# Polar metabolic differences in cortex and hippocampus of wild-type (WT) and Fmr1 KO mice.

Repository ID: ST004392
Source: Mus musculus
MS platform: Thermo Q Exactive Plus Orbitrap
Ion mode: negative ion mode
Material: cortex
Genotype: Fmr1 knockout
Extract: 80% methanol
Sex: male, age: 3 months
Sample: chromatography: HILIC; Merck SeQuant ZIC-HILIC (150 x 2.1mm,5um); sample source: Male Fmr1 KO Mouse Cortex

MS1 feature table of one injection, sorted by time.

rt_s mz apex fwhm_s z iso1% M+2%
323 290.983 5.2e4 16 - - -
323 72.992 5.0e4 26 - - -
323 220.178 4.7e4 4 - - -
323 228.088 4.1e4 4 - - -
323 250.039 3.8e4 20 - - -
325 114.023 9.5e4 21 - - -
325 97.149 6.6e4 13 - - -
325 211.008 5.7e4 11 - - -
325 387.077 5.5e4 14 - - -
325 222.011 3.9e4 9 1 17 -
325 252.965 3.7e4 18 - - -
325 425.094 2.0e5 10 1 17 -
325 342.567 1.5e5 53 - - -
325 628.210 3.3e4 11 1 27 -
326 686.142 3.0e5 50 1 27 -
326 709.018 8.7e4 6 - - -
326 173.092 6.6e4 43 - - -
326 925.718 6.3e4 17 - - -
326 226.968 5.1e4 18 - - -
326 272.980 4.6e4 17 - - -
326 289.038 4.4e4 21 - - -
327 115.020 3.9e5 23 - - -
327 192.997 3.4e5 24 - - -
327 193.071 2.1e5 17 - - -
327 291.089 1.3e5 15 - - -
327 222.016 5.8e4 10 - - -
327 267.110 5.2e4 24 1 8 -
327 343.069 4.7e4 16 - - -
327 447.076 3.9e4 11 - - -
327 223.009 3.4e4 7 - - -
327 260.082 3.3e4 14 - - -
329 71.012 3.6e5 6 - - -
329 89.033 2.7e5 6 - - -
329 232.087 4.1e4 13 - - -
329 262.226 4.0e4 66 - - -
329 688.144 3.9e4 17 - - -
329 290.082 3.3e4 18 - - -
329 364.095 1.4e5 17 - - -
330 372.105 7.4e4 16 - - -
330 348.953 5.6e4 20 - - -
